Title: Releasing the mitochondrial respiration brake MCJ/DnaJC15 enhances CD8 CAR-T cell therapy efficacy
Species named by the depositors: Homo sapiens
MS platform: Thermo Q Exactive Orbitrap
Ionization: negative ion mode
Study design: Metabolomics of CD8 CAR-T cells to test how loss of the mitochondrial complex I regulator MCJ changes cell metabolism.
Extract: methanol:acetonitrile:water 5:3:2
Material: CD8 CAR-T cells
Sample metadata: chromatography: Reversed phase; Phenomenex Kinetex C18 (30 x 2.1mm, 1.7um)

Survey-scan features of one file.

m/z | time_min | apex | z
673.045 | 0.24 | 2.9e4 | -
368.757 | 0.24 | 2.9e4 | -
436.852 | 0.24 | 2.8e4 | -
562.936 | 0.24 | 2.8e4 | -
482.948 | 0.24 | 2.7e4 | -
672.819 | 0.24 | 2.6e4 | -
104.034 | 0.24 | 2.5e4 | -
534.920 | 0.24 | 2.5e4 | -
260.872 | 0.24 | 2.5e4 | -
154.098 | 0.24 | 2.2e4 | -
444.796 | 0.24 | 2.2e4 | -
313.021 | 0.24 | 2.1e4 | -
474.915 | 0.24 | 2.1e4 | -
320.848 | 0.24 | 2.1e4 | -
364.856 | 0.24 | 1.7e4 | -
305.079 | 0.25 | 1.1e6 | 1
164.956 | 0.25 | 5.5e5 | -
254.926 | 0.25 | 3.3e5 | -
179.055 | 0.25 | 3.1e5 | 1
87.007 | 0.25 | 2.3e5 | -
415.009 | 0.25 | 2.0e5 | -
359.030 | 0.25 | 1.6e5 | -
98.944 | 0.25 | 1.3e5 | -
252.947 | 0.25 | 1.3e5 | -
472.967 | 0.25 | 1.1e5 | -
431.025 | 0.25 | 1.1e5 | -
98.951 | 0.25 | 1.1e5 | -
186.938 | 0.25 | 9.8e4 | -
119.034 | 0.25 | 9.5e4 | -
262.976 | 0.25 | 9.3e4 | -
180.972 | 0.25 | 8.7e4 | -
306.919 | 0.25 | 7.5e4 | -
184.959 | 0.25 | 7.5e4 | -
322.914 | 0.25 | 6.9e4 | -
361.026 | 0.25 | 5.7e4 | -
143.034 | 0.25 | 5.7e4 | -
232.944 | 0.25 | 5.6e4 | -
494.949 | 0.25 | 5.4e4 | -
417.006 | 0.25 | 5.4e4 | -
613.089 | 0.25 | 5.2e4 | -
318.851 | 0.25 | 5.1e4 | -
254.944 | 0.25 | 4.6e4 | -
555.131 | 0.25 | 4.1e4 | -
433.021 | 0.25 | 3.8e4 | -
207.044 | 0.25 | 3.6e4 | -
284.086 | 0.25 | 3.4e4 | -
612.863 | 0.25 | 3.4e4 | -
328.880 | 0.25 | 3.2e4 | -
260.892 | 0.25 | 3.2e4 | -
557.127 | 0.25 | 3.0e4 | -
235.075 | 0.25 | 2.9e4 | -
98.942 | 0.25 | 2.8e4 | -
186.956 | 0.25 | 2.6e4 | -
99.952 | 0.25 | 2.6e4 | -
402.938 | 0.25 | 2.5e4 | -
386.838 | 0.25 | 2.3e4 | -
496.947 | 0.25 | 2.3e4 | -
377.086 | 0.25 | 2.2e4 | -
592.879 | 0.25 | 2.2e4 | -
504.996 | 0.25 | 2.2e4 | -
437.008 | 0.25 | 2.1e4 | -
386.856 | 0.25 | 1.9e4 | -
89.023 | 0.26 | 8.9e6 | 1
128.034 | 0.26 | 1.1e6 | -
116.971 | 0.26 | 7.8e5 | -
146.982 | 0.26 | 6.5e5 | -
157.011 | 0.26 | 3.0e5 | -
118.968 | 0.26 | 2.6e5 | -
148.979 | 0.26 | 2.1e5 | -
117.018 | 0.26 | 1.7e5 | -
349.105 | 0.26 | 1.6e5 | -
71.012 | 0.26 | 1.6e5 | -
194.988 | 0.26 | 1.0e5 | -
75.007 | 0.26 | 1.0e5 | -
161.044 | 0.26 | 9.7e4 | -
171.026 | 0.26 | 8.9e4 | -
344.979 | 0.26 | 6.4e4 | -
334.951 | 0.26 | 6.1e4 | -
326.901 | 0.26 | 5.8e4 | -
425.038 | 0.26 | 4.9e4 | -
445.041 | 0.26 | 4.7e4 | -
324.921 | 0.26 | 4.6e4 | -
377.053 | 0.26 | 4.6e4 | -
336.930 | 0.26 | 4.5e4 | -
74.023 | 0.26 | 3.9e4 | -
455.069 | 0.26 | 3.6e4 | -
447.019 | 0.26 | 3.5e4 | -
340.916 | 0.26 | 3.4e4 | -
181.071 | 0.26 | 3.4e4 | -
213.049 | 0.26 | 2.9e4 | -
394.888 | 0.26 | 2.8e4 | -
326.918 | 0.26 | 2.8e4 | -
328.898 | 0.26 | 2.1e4 | -
112.984 | 0.26 | 2.4e6 | 1
127.000 | 0.26 | 2.1e6 | 1
319.094 | 0.26 | 5.5e5 | 1
373.066 | 0.26 | 2.1e5 | -
268.942 | 0.26 | 1.5e5 | -
248.960 | 0.26 | 1.2e5 | -
88.039 | 0.26 | 1.2e5 | -
387.082 | 0.26 | 9.7e4 | -
258.913 | 0.26 | 8.8e4 | -
184.058 | 0.26 | 8.8e4 | -
209.004 | 0.26 | 8.7e4 | -
266.963 | 0.26 | 7.4e4 | -
276.992 | 0.26 | 7.4e4 | -
174.029 | 0.26 | 6.7e4 | -
291.007 | 0.26 | 6.6e4 | -
282.958 | 0.26 | 6.6e4 | -
350.945 | 0.26 | 4.2e4 | -
436.990 | 0.26 | 4.2e4 | -
85.028 | 0.26 | 3.7e4 | -
231.063 | 0.26 | 3.6e4 | -
200.954 | 0.26 | 3.5e4 | -
260.910 | 0.26 | 2.7e4 | -
246.960 | 0.26 | 2.7e4 | -
260.975 | 0.26 | 2.5e4 | -
534.968 | 0.26 | 2.3e4 | -
379.050 | 0.26 | 2.2e4 | -
298.102 | 0.26 | 1.7e4 | -
84.989 | 0.26 | 1.5e4 | -
141.016 | 0.27 | 2.4e6 | 1
116.070 | 0.27 | 1.6e6 | 1
68.994 | 0.27 | 4.1e5 | -
357.050 | 0.27 | 3.8e5 | 1
178.972 | 0.27 | 2.2e5 | -
154.061 | 0.27 | 1.4e5 | -
234.924 | 0.27 | 1.1e5 | -
114.055 | 0.27 | 9.4e4 | -
335.068 | 0.27 | 9.1e4 | -
163.839 | 0.27 | 7.7e4 | -
223.020 | 0.27 | 7.5e4 | -
477.010 | 0.27 | 6.5e4 | -
401.097 | 0.27 | 6.5e4 | -
165.836 | 0.27 | 6.3e4 | -
198.074 | 0.27 | 5.0e4 | -
192.958 | 0.27 | 3.6e4 | -
475.190 | 0.27 | 3.1e4 | -
234.859 | 0.27 | 2.3e4 | -
176.900 | 0.27 | 2.0e4 | -
321.053 | 0.27 | 1.9e4 | -
236.030 | 0.27 | 1.8e4 | -
277.033 | 0.27 | 1.8e4 | -
299.006 | 0.27 | 1.4e4 | -
96.959 | 0.28 | 8.6e5 | -
173.103 | 0.28 | 3.0e5 | 1
134.893 | 0.28 | 1.9e5 | -
145.097 | 0.28 | 1.2e5 | 1
131.081 | 0.28 | 9.8e4 | -
176.935 | 0.28 | 6.9e4 | -
136.890 | 0.28 | 5.5e4 | -
144.965 | 0.28 | 5.4e4 | -
211.929 | 0.28 | 5.0e4 | -
194.946 | 0.28 | 5.0e4 | -
216.919 | 0.28 | 4.3e4 | -
154.918 | 0.28 | 4.1e4 | -
189.863 | 0.28 | 3.6e4 | -
134.046 | 0.28 | 3.5e4 | -
241.091 | 0.28 | 3.2e4 | -
186.929 | 0.28 | 3.1e4 | -
336.887 | 0.28 | 3.0e4 | -
188.865 | 0.28 | 2.5e4 | -
210.931 | 0.28 | 2.1e4 | -
200.944 | 0.28 | 2.1e4 | -
293.063 | 0.28 | 2.0e4 | -
156.077 | 0.28 | 1.3e4 | -
142.974 | 0.28 | 1.1e4 | -
227.101 | 0.28 | 1.1e4 | -
80.962 | 0.28 | 8.0e3 | -
148.043 | 0.28 | 3.7e5 | -
167.020 | 0.28 | 1.6e5 | -
220.887 | 0.28 | 9.6e4 | -
222.884 | 0.28 | 6.6e4 | -
302.005 | 0.28 | 3.2e4 | -
212.910 | 0.28 | 3.2e4 | -
150.039 | 0.28 | 1.3e4 | -
214.905 | 0.28 | 1.1e4 | -
154.904 | 0.28 | 1.0e4 | -
98.948 | 0.29 | 4.1e6 | -
132.867 | 0.29 | 1.2e5 | -
201.025 | 0.29 | 1.1e5 | 1
112.050 | 0.29 | 1.1e5 | -
188.971 | 0.29 | 1.1e5 | -
187.009 | 0.29 | 1.0e5 | -
134.864 | 0.29 | 8.8e4 | -
213.908 | 0.29 | 4.2e4 | -
164.038 | 0.29 | 4.2e4 | -
136.862 | 0.29 | 3.9e4 | -
111.019 | 0.29 | 2.8e4 | -
351.997 | 0.29 | 2.4e4 | -
174.991 | 0.29 | 2.3e4 | -
159.014 | 0.29 | 1.9e4 | -
160.976 | 0.29 | 1.9e4 | -
189.007 | 0.29 | 1.7e4 | -
155.902 | 0.29 | 1.6e4 | -
199.892 | 0.29 | 1.3e4 | -
353.995 | 0.29 | 1.3e4 | -
168.920 | 0.29 | 1.2e4 | -
254.958 | 0.29 | 1.0e4 | -
240.943 | 0.29 | 1.0e4 | -
188.009 | 0.29 | 1.0e4 | -
180.065 | 0.30 | 4.0e6 | 1
217.002 | 0.30 | 3.3e5 | 1
202.987 | 0.30 | 2.8e5 | 1
116.927 | 0.30 | 2.1e5 | -
248.054 | 0.30 | 1.6e5 | -
103.039 | 0.30 | 1.5e5 | -
163.039 | 0.30 | 9.3e4 | -
198.087 | 0.30 | 5.1e4 | -
163.951 | 0.30 | 4.4e4 | -
131.034 | 0.30 | 4.3e4 | -
240.969 | 0.30 | 3.7e4 | -
346.055 | 0.30 | 3.1e4 | -
207.942 | 0.30 | 2.1e4 | -
242.966 | 0.30 | 1.8e4 | -
182.963 | 0.30 | 9.8e3 | -
172.036 | 0.30 | 7.5e3 | -
130.086 | 0.31 | 1.2e7 | 1
235.973 | 0.31 | 4.4e5 | 1
135.030 | 0.31 | 4.1e5 | -
234.975 | 0.31 | 3.5e5 | 1
198.074 | 0.31 | 2.9e5 | -
212.090 | 0.31 | 2.5e5 | -
177.967 | 0.31 | 2.2e5 | -
115.039 | 0.31 | 1.6e5 | -
174.954 | 0.31 | 1.1e5 | 1
75.007 | 0.31 | 8.0e4 | -
137.034 | 0.31 | 7.9e4 | -
221.957 | 0.31 | 7.2e4 | -
117.054 | 0.31 | 6.9e4 | -
145.049 | 0.31 | 6.6e4 | -
220.960 | 0.31 | 4.2e4 | 1
170.832 | 0.31 | 3.4e4 | -
160.938 | 0.31 | 2.7e4 | -
90.932 | 0.31 | 2.3e4 | -
168.835 | 0.31 | 2.1e4 | -
191.983 | 0.31 | 2.0e4 | -
238.968 | 0.31 | 1.7e4 | -
89.924 | 0.31 | 1.6e4 | -
172.829 | 0.31 | 1.6e4 | -
90.922 | 0.31 | 1.6e4 | -
91.930 | 0.31 | 1.3e4 | -
106.927 | 0.31 | 1.3e4 | -
206.944 | 0.31 | 1.1e4 | -
119.961 | 0.31 | 9.8e3 | -
107.925 | 0.31 | 9.3e3 | -
91.920 | 0.31 | 8.3e3 | -
190.985 | 0.31 | 8.0e3 | -
186.052 | 0.31 | 7.9e3 | -
96.968 | 0.32 | 1.2e6 | -
115.919 | 0.32 | 9.8e4 | -
243.062 | 0.32 | 2.5e4 | -
176.969 | 0.32 | 1.8e4 | -
166.050 | 0.33 | 3.6e5 | 1
121.028 | 0.33 | 1.0e5 | -
138.055 | 0.33 | 9.2e4 | -
159.065 | 0.33 | 2.3e4 | -
136.039 | 0.33 | 1.3e4 | -
83.049 | 0.33 | 9.8e3 | -
108.044 | 0.33 | 6.8e3 | -
78.958 | 0.33 | 4.9e5 | -
173.081 | 0.33 | 4.5e4 | -
127.039 | 0.33 | 9.2e3 | -
224.953 | 0.33 | 7.0e3 | -
187.097 | 0.34 | 1.3e5 | -
201.112 | 0.35 | 2.0e4 | -
68.013 | 0.35 | 1.7e4 | -
143.070 | 0.35 | 1.7e4 | -
122.032 | 0.35 | 1.6e4 | -
131.070 | 0.35 | 1.0e4 | -
118.925 | 0.35 | 7.0e3 | -
101.059 | 0.36 | 2.2e4 | -
158.081 | 0.36 | 1.6e4 | -
164.071 | 0.37 | 5.8e6 | -
134.893 | 0.37 | 1.6e6 | -
96.968 | 0.37 | 1.0e6 | -
136.890 | 0.37 | 5.7e5 | -
147.044 | 0.37 | 4.0e5 | -
116.927 | 0.37 | 3.4e5 | -
115.919 | 0.37 | 2.2e5 | -
135.894 | 0.37 | 1.7e5 | 1
103.039 | 0.37 | 1.1e5 | -
82.953 | 0.37 | 1.1e5 | -
132.899 | 0.37 | 7.4e4 | -
117.927 | 0.37 | 3.5e4 | -
84.950 | 0.37 | 3.3e4 | -
130.943 | 0.37 | 3.2e4 | -
72.008 | 0.37 | 3.0e4 | -
165.068 | 0.37 | 2.1e4 | -
99.924 | 0.37 | 1.7e4 | -
118.991 | 0.37 | 1.2e4 | -
191.019 | 0.37 | 1.2e4 | -
85.064 | 0.37 | 1.2e4 | -
221.024 | 0.37 | 1.1e4 | -
125.034 | 0.37 | 1.0e4 | -
207.008 | 0.37 | 7.9e3 | -
129.054 | 0.38 | 5.2e5 | 1
171.102 | 0.38 | 3.4e4 | -
215.128 | 0.38 | 2.0e4 | -
114.933 | 0.38 | 1.4e4 | -
125.899 | 0.38 | 1.1e4 | -
261.088 | 0.39 | 4.9e4 | -
157.086 | 0.39 | 3.9e4 | -
263.097 | 0.39 | 3.7e4 | -
866.354 | 0.39 | 2.8e4 | 2
196.894 | 0.39 | 2.0e4 | -
233.086 | 0.39 | 9.3e3 | -
307.112 | 0.39 | 1.6e6 | 1
229.134 | 0.39 | 3.2e5 | 1
273.125 | 0.39 | 6.6e4 | -
451.027 | 0.39 | 5.5e4 | -
373.084 | 0.39 | 4.7e4 | -
323.107 | 0.39 | 2.9e4 | -
329.094 | 0.39 | 1.6e4 | -
179.013 | 0.39 | 1.5e4 | -
116.933 | 0.39 | 1.3e4 | -
164.997 | 0.39 | 9.3e3 | -
216.853 | 0.39 | 9.0e3 | -
96.968 | 0.40 | 7.1e5 | -
143.107 | 0.40 | 3.8e4 | -
137.023 | 0.40 | 3.4e4 | -
83.024 | 0.40 | 1.5e4 | -
134.888 | 0.40 | 8.1e3 | -
203.082 | 0.41 | 1.6e6 | 1
192.066 | 0.41 | 3.3e5 | -
116.049 | 0.41 | 2.7e4 | -
204.066 | 0.41 | 2.4e4 | -
138.889 | 0.41 | 1.2e4 | -
150.055 | 0.41 | 8.1e3 | -
180.859 | 0.42 | 1.1e4 | -
194.905 | 0.43 | 3.0e4 | -
115.075 | 0.43 | 2.4e4 | -
116.933 | 0.43 | 1.4e4 | -
190.050 | 0.43 | 1.0e4 | -
136.897 | 0.43 | 8.0e3 | -
277.083 | 0.44 | 5.9e4 | -
174.055 | 0.44 | 1.2e4 | -
229.134 | 0.44 | 7.9e4 | -
289.101 | 0.45 | 1.9e6 | 1
307.112 | 0.45 | 3.3e5 | 1
333.091 | 0.45 | 2.6e5 | 1
355.073 | 0.45 | 1.5e5 | -
351.102 | 0.45 | 4.1e4 | -
157.076 | 0.45 | 2.4e4 | -
450.030 | 0.45 | 1.8e4 | -
453.050 | 0.45 | 1.6e4 | -
337.086 | 0.45 | 1.3e4 | -
162.892 | 0.45 | 9.5e3 | -
211.123 | 0.45 | 9.1e3 | -
215.082 | 0.45 | 7.6e3 | -
117.054 | 0.45 | 7.5e3 | -
156.894 | 0.45 | 7.2e3 | -
159.893 | 0.45 | 6.8e3 | -
245.093 | 0.48 | 1.4e7 | 1
345.018 | 0.48 | 7.6e5 | 1
203.082 | 0.48 | 4.8e5 | 1
201.103 | 0.48 | 1.8e5 | -
313.081 | 0.48 | 9.9e4 | -
327.096 | 0.48 | 7.4e4 | -
82.953 | 0.48 | 7.0e4 | -
74.023 | 0.48 | 3.9e4 | -
116.034 | 0.48 | 1.6e4 | -
229.144 | 0.48 | 1.4e4 | -
103.039 | 0.49 | 1.3e5 | -
171.102 | 0.49 | 1.2e5 | 1
526.165 | 0.49 | 5.0e5 | -
685.201 | 0.49 | 5.8e4 | 1
154.989 | 0.49 | 5.6e4 | -
188.951 | 0.49 | 4.3e4 | -
243.160 | 0.49 | 2.8e4 | -
168.988 | 0.50 | 3.3e6 | -
212.979 | 0.50 | 1.1e6 | -
333.091 | 0.50 | 4.9e5 | 1
255.114 | 0.50 | 1.0e5 | 1
108.044 | 0.50 | 2.6e4 | -
176.071 | 0.50 | 2.1e4 | -
185.117 | 0.50 | 1.7e4 | -
159.101 | 0.50 | 7.8e3 | -
141.091 | 0.50 | 7.8e3 | -
257.176 | 0.50 | 7.3e3 | -
89.023 | 0.51 | 1.4e6 | -
307.112 | 0.51 | 6.0e5 | -
192.048 | 0.51 | 5.3e5 | -
114.935 | 0.51 | 4.0e5 | -
138.018 | 0.51 | 2.8e5 | -
289.102 | 0.51 | 1.3e5 | 1
229.134 | 0.51 | 8.0e4 | -
129.091 | 0.51 | 2.0e4 | -
158.060 | 0.51 | 9.4e3 | -
211.133 | 0.51 | 7.1e3 | -
75.007 | 0.52 | 7.0e4 | -
224.165 | 0.52 | 3.0e4 | -
135.044 | 0.52 | 2.2e4 | -
351.033 | 0.52 | 2.2e4 | -
199.133 | 0.52 | 1.9e4 | -
146.024 | 0.52 | 1.0e4 | -
173.117 | 0.52 | 9.2e3 | -
225.149 | 0.52 | 9.1e3 | -
143.106 | 0.53 | 7.5e6 | 1
144.044 | 0.53 | 9.1e4 | -
